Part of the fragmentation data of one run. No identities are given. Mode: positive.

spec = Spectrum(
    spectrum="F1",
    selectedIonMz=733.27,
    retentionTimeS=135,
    msms=[(504.340, 44), (613.809, 30), (614.802, 37), (616.122, 46), (672.234, 45), (674.234, 39), (688.363, 29), (696.304, 51), (714.462, 100), (715.507, 48)]
)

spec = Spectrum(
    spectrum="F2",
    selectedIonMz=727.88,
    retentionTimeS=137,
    msms=[(599.359, 19), (608.926, 31), (610.885, 48), (656.332, 100), (657.475, 17), (668.414, 19), (669.352, 25), (690.887, 29), (708.526, 46), (709.413, 45)]
)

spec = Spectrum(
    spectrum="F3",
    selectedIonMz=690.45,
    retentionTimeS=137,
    msms=[(509.292, 83), (527.317, 81), (571.469, 33), (573.325, 31), (629.295, 100), (630.336, 26), (631.329, 47), (653.379, 34), (671.398, 75), (672.450, 36)]
)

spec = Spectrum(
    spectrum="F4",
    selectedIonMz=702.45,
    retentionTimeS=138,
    msms=[(533.417, 69), (539.523, 100), (586.385, 39), (621.489, 60), (642.978, 41), (644.303, 69), (665.409, 35), (666.235, 54), (683.448, 93), (684.502, 62)]
)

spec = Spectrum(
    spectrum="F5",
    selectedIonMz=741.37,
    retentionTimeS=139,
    msms=[(622.400, 75), (623.896, 69), (624.679, 47), (680.338, 68), (681.296, 35), (682.316, 67), (696.259, 45), (704.389, 87), (722.390, 100), (723.424, 53)]
)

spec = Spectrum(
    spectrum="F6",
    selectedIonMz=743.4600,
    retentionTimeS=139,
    msms=[(538.424, 40), (624.174, 21), (626.301, 100), (627.250, 15), (662.466, 15), (684.427, 26), (698.462, 15), (706.427, 52), (724.322, 32), (725.471, 31)]
)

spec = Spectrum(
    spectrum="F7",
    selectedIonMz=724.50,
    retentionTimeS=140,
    msms=[(587.554, 100), (588.524, 37), (603.507, 28), (605.340, 24), (607.148, 34), (608.319, 38), (665.351, 23), (687.310, 42), (705.447, 34), (706.459, 26)]
)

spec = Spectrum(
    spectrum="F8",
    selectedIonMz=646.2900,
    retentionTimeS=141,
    msms=[(527.399, 36), (530.213, 83), (574.357, 37), (585.698, 40), (588.212, 79), (601.398, 35), (609.354, 61), (610.390, 55), (627.491, 65), (628.464, 100)]
)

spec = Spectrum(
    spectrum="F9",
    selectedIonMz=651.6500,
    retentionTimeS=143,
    msms=[(507.331, 30), (528.594, 42), (534.917, 37), (591.043, 29), (593.257, 55), (606.498, 31), (614.585, 30), (615.388, 32), (632.409, 100), (633.547, 64)]
)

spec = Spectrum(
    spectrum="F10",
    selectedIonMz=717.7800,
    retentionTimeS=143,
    msms=[(598.843, 39), (600.780, 60), (658.439, 58), (659.587, 56), (660.532, 38), (672.436, 45), (680.328, 43), (681.245, 40), (698.419, 100), (699.480, 93)]
)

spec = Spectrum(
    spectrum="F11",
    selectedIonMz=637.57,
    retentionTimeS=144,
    msms=[(420.437, 42), (500.552, 61), (511.401, 23), (516.563, 24), (561.537, 26), (579.321, 100), (592.380, 30), (601.341, 54), (618.340, 68), (619.395, 42)]
)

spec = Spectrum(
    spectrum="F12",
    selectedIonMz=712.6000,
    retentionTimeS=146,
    msms=[(593.527, 28), (595.740, 34), (651.551, 59), (653.399, 42), (654.426, 33), (667.607, 36), (675.367, 39), (676.300, 62), (693.347, 100), (694.345, 67)]
)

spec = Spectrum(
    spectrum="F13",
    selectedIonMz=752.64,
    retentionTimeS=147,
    msms=[(551.445, 14), (615.685, 7), (631.557, 100), (632.614, 37), (633.646, 11), (635.301, 5), (693.246, 5), (715.461, 8), (733.427, 5), (734.400, 5)]
)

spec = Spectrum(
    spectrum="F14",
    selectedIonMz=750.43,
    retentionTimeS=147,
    msms=[(551.473, 12), (631.572, 100), (633.209, 13), (634.335, 9), (689.255, 9), (691.437, 19), (692.420, 16), (713.341, 23), (714.422, 9), (731.389, 11)]
)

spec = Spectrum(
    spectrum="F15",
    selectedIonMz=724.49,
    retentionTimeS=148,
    msms=[(587.561, 100), (588.515, 31), (603.602, 25), (607.217, 13), (608.148, 13), (663.427, 14), (665.365, 16), (687.324, 25), (705.448, 29), (706.501, 20)]
)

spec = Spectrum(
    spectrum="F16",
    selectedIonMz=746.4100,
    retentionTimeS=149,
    msms=[(547.386, 33), (627.217, 56), (629.196, 85), (665.384, 34), (687.455, 67), (701.578, 42), (709.225, 72), (727.319, 100), (728.451, 59), (736.768, 33)]
)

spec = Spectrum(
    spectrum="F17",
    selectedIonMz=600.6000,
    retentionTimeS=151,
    msms=[(484.276, 48), (518.422, 23), (526.167, 18), (542.241, 100), (556.329, 18), (562.252, 18), (564.360, 51), (581.774, 28), (582.423, 79), (583.487, 20)]
)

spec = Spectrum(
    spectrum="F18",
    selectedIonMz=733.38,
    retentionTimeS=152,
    msms=[(385.371, 55), (614.770, 38), (616.816, 70), (674.583, 42), (696.292, 100), (697.276, 78), (702.972, 49), (713.934, 45), (714.590, 54), (715.463, 54)]
)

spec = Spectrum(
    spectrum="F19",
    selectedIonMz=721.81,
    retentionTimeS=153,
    msms=[(510.480, 45), (547.468, 15), (548.506, 18), (600.698, 100), (601.568, 20), (604.894, 62), (663.281, 63), (684.571, 17), (702.566, 21), (703.526, 20)]
)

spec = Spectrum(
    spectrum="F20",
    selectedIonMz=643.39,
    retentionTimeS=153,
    msms=[(510.440, 39), (511.353, 58), (524.715, 33), (526.503, 100), (527.327, 60), (562.639, 27), (584.413, 42), (585.189, 40), (624.342, 58), (625.343, 47)]
)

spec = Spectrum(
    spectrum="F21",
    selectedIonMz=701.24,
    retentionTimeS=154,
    msms=[(510.477, 27), (582.369, 65), (584.599, 75), (640.593, 34), (642.388, 100), (643.311, 39), (656.386, 29), (664.602, 57), (682.340, 63), (683.367, 54)]
)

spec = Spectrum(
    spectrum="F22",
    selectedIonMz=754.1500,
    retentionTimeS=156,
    msms=[(551.547, 34), (552.476, 56), (631.607, 22), (632.568, 100), (633.616, 42), (634.625, 9), (636.782, 15), (696.305, 10), (717.053, 12), (735.320, 18)]
)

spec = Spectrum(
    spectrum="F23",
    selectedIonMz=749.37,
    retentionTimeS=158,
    msms=[(547.402, 42), (548.398, 100), (549.432, 29), (561.406, 39), (632.808, 35), (690.433, 24), (691.321, 22), (712.387, 31), (730.331, 34), (731.347, 32)]
)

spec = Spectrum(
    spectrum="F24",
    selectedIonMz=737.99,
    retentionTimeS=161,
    msms=[(508.459, 8), (510.560, 7), (592.561, 7), (615.580, 18), (616.595, 100), (617.643, 31), (618.875, 8), (679.292, 9), (718.495, 7), (719.360, 12)]
)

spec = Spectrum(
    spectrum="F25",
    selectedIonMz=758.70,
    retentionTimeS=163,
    msms=[(510.472, 100), (560.344, 45), (642.170, 73), (699.521, 81), (700.391, 58), (713.572, 60), (721.281, 93), (722.356, 67), (739.294, 74), (740.367, 86)]
)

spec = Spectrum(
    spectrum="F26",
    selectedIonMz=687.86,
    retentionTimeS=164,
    msms=[(560.522, 30), (569.042, 67), (571.096, 83), (606.766, 34), (627.412, 41), (629.290, 100), (651.251, 78), (668.897, 46), (669.733, 57), (670.722, 37)]
)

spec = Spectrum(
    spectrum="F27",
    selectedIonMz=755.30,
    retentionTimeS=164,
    msms=[(510.406, 100), (632.646, 54), (634.324, 44), (636.100, 37), (638.086, 35), (696.065, 66), (697.240, 79), (718.471, 49), (736.348, 60), (737.341, 35)]
)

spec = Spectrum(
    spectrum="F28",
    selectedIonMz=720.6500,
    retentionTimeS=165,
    msms=[(463.469, 13), (547.387, 24), (599.601, 100), (602.671, 8), (604.598, 12), (639.730, 7), (662.285, 12), (684.386, 6), (701.426, 8), (702.442, 8)]
)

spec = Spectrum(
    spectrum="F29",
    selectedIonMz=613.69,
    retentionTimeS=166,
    msms=[(432.376, 32), (495.103, 57), (497.028, 97), (553.417, 34), (555.305, 100), (563.396, 30), (577.383, 33), (581.429, 93), (582.584, 43), (595.231, 85)]
)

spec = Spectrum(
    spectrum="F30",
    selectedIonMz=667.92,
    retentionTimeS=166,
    msms=[(548.775, 86), (550.829, 100), (607.104, 38), (608.426, 33), (609.232, 54), (610.225, 30), (631.368, 29), (648.645, 19), (649.542, 41), (650.573, 23)]
)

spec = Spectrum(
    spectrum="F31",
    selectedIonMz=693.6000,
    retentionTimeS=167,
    msms=[(571.571, 12), (572.550, 100), (574.947, 11), (575.994, 10), (576.856, 33), (634.443, 14), (635.432, 9), (657.139, 13), (674.387, 11), (675.327, 16)]
)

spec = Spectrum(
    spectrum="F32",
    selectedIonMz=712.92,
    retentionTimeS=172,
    msms=[(560.427, 94), (589.630, 46), (596.085, 55), (597.024, 54), (653.450, 48), (654.299, 82), (655.383, 51), (676.280, 60), (693.691, 100), (694.567, 60)]
)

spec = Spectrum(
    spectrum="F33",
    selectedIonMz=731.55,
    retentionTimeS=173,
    msms=[(503.429, 100), (612.302, 38), (614.909, 45), (650.567, 79), (672.382, 62), (673.366, 30), (686.501, 39), (694.519, 52), (712.361, 87), (713.490, 42)]
)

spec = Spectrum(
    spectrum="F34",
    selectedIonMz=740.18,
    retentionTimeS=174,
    msms=[(494.537, 32), (621.657, 53), (622.918, 100), (624.073, 47), (679.176, 84), (681.401, 82), (682.421, 30), (703.311, 83), (721.378, 84), (722.485, 44)]
)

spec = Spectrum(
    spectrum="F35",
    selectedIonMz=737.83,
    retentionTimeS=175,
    msms=[(508.411, 6), (510.432, 9), (592.427, 5), (615.607, 10), (616.621, 100), (617.666, 14), (621.339, 5), (678.351, 14), (679.313, 8), (719.309, 7)]
)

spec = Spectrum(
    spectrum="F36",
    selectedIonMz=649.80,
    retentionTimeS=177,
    msms=[(527.440, 11), (528.476, 100), (529.468, 11), (530.961, 9), (532.956, 15), (568.587, 13), (590.723, 7), (591.444, 10), (605.340, 7), (613.039, 11)]
)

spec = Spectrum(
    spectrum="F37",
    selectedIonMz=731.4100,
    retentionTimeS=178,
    msms=[(612.082, 39), (613.027, 68), (614.247, 61), (615.163, 49), (671.349, 36), (672.404, 83), (673.309, 47), (694.295, 46), (712.472, 100), (713.438, 54)]
)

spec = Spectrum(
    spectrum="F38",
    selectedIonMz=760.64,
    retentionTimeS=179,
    msms=[(503.453, 100), (641.541, 33), (642.532, 38), (643.769, 55), (699.309, 32), (701.451, 52), (702.353, 54), (723.398, 45), (741.396, 52), (742.459, 44)]
)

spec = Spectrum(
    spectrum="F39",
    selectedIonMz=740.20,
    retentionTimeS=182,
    msms=[(595.330, 22), (621.077, 16), (623.022, 38), (623.977, 23), (679.313, 20), (681.114, 57), (682.396, 29), (702.834, 22), (721.395, 24), (738.663, 100)]
)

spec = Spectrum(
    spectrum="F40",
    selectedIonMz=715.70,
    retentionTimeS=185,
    msms=[(510.400, 44), (561.381, 100), (562.398, 59), (583.301, 41), (596.950, 54), (598.828, 70), (655.912, 38), (656.614, 45), (657.416, 62), (696.726, 56)]
)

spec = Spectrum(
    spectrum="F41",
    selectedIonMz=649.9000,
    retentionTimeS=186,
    msms=[(527.493, 82), (528.884, 19), (529.518, 100), (531.066, 36), (533.025, 36), (567.542, 18), (591.319, 25), (613.248, 23), (631.386, 23), (632.362, 24)]
)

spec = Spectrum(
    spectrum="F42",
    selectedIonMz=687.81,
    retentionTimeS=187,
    msms=[(459.388, 47), (569.191, 45), (571.326, 81), (606.533, 100), (627.125, 50), (629.120, 93), (651.110, 70), (668.618, 61), (669.471, 95), (670.331, 45)]
)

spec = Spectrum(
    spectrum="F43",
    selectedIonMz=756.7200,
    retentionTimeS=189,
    msms=[(510.382, 75), (637.724, 31), (640.076, 37), (697.412, 100), (698.403, 62), (711.574, 36), (719.452, 35), (720.271, 34), (737.594, 61), (738.585, 30)]
)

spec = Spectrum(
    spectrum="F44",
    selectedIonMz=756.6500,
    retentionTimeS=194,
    msms=[(510.407, 100), (637.389, 31), (638.421, 31), (639.602, 61), (640.444, 33), (697.362, 100), (698.393, 59), (719.401, 75), (737.372, 43), (738.365, 49)]
)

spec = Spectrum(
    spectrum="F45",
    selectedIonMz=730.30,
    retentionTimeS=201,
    msms=[(611.050, 24), (613.307, 27), (649.515, 100), (658.632, 27), (669.751, 26), (671.215, 49), (672.048, 22), (685.406, 37), (693.167, 24), (711.294, 65)]
)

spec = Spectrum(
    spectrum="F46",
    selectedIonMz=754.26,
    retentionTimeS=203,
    msms=[(552.421, 19), (553.516, 11), (615.550, 10), (631.578, 73), (632.898, 23), (633.624, 100), (695.359, 14), (717.507, 9), (735.547, 18), (752.616, 16)]
)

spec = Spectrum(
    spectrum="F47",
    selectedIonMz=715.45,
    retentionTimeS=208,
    msms=[(561.363, 43), (596.505, 52), (598.660, 67), (612.550, 39), (634.561, 55), (656.278, 62), (676.441, 35), (678.215, 100), (696.356, 52), (697.336, 47)]
)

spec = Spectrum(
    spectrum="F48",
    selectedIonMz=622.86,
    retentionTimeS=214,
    msms=[(500.529, 100), (502.454, 47), (503.994, 54), (506.032, 71), (562.237, 67), (563.316, 37), (564.367, 83), (584.206, 41), (586.076, 70), (604.386, 97)]
)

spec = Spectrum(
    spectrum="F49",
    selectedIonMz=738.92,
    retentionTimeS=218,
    msms=[(615.579, 48), (617.654, 100), (618.520, 26), (620.050, 37), (622.051, 40), (678.344, 53), (680.325, 65), (701.547, 24), (719.451, 54), (720.448, 37)]
)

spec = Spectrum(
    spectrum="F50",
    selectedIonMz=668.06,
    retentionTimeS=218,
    msms=[(548.994, 40), (550.937, 77), (551.882, 49), (607.222, 36), (609.339, 84), (610.271, 59), (631.132, 100), (648.251, 40), (649.350, 67), (650.251, 49)]
)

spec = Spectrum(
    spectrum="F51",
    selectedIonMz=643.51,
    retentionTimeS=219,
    msms=[(510.614, 55), (511.412, 72), (512.423, 51), (525.235, 64), (526.610, 96), (527.334, 74), (584.595, 86), (585.331, 52), (624.287, 77), (625.304, 100)]
)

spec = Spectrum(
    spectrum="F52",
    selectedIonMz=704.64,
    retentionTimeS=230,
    msms=[(503.386, 100), (504.475, 23), (538.392, 13), (585.746, 10), (587.709, 16), (615.415, 10), (645.325, 13), (646.183, 13), (685.458, 25), (686.409, 17)]
)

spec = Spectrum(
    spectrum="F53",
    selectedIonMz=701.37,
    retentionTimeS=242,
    msms=[(582.775, 23), (584.785, 100), (626.462, 20), (640.510, 32), (642.213, 62), (643.258, 21), (656.335, 20), (664.553, 45), (682.379, 69), (683.386, 37)]
)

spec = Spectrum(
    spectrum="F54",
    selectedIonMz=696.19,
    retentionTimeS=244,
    msms=[(577.171, 70), (579.060, 100), (635.300, 61), (637.372, 92), (638.374, 76), (651.266, 59), (659.245, 90), (660.280, 63), (677.303, 86), (678.310, 90)]
)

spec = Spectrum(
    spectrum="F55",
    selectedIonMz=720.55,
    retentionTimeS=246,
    msms=[(463.474, 10), (547.396, 23), (599.634, 100), (600.598, 10), (602.563, 9), (604.535, 9), (661.353, 8), (662.372, 10), (701.321, 10), (702.380, 9)]
)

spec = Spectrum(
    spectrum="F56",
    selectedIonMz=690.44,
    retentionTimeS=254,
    msms=[(509.262, 79), (527.360, 55), (571.653, 59), (574.146, 34), (629.292, 100), (631.390, 40), (632.433, 37), (654.065, 25), (671.389, 86), (672.336, 30)]
)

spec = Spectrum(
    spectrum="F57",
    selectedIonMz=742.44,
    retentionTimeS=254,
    msms=[(624.198, 45), (625.151, 50), (626.077, 61), (683.405, 77), (684.554, 44), (697.493, 47), (705.390, 65), (723.365, 100), (724.344, 91), (732.566, 41)]
)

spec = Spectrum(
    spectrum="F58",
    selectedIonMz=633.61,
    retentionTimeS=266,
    msms=[(480.523, 90), (502.410, 100), (512.541, 86), (515.043, 37), (516.950, 49), (575.253, 93), (597.142, 25), (602.360, 35), (614.573, 28), (615.417, 36)]
)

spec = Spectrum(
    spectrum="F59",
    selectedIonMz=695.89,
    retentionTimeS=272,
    msms=[(551.417, 95), (574.662, 49), (577.152, 78), (578.995, 97), (636.830, 51), (650.770, 41), (659.338, 69), (676.583, 57), (677.571, 100), (678.409, 38)]
)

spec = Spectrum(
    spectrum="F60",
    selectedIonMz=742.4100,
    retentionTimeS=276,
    msms=[(576.382, 51), (624.108, 62), (626.312, 82), (681.203, 50), (683.502, 72), (697.433, 77), (705.091, 64), (723.317, 100), (724.582, 89), (732.236, 50)]
)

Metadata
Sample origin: Penicillium citrinum
Mass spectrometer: LTQ FT
Preparation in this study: Crude extracts of monocultures and co-culture interface, LTQ FT mass spectrometer, MS/MS data-dependent acquisition; n-butanol extraction for interface sample.
Run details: treatment: monoculture
Data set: Interaction between Pseudoalteromonas sp OT59 and Penicillium citrinum
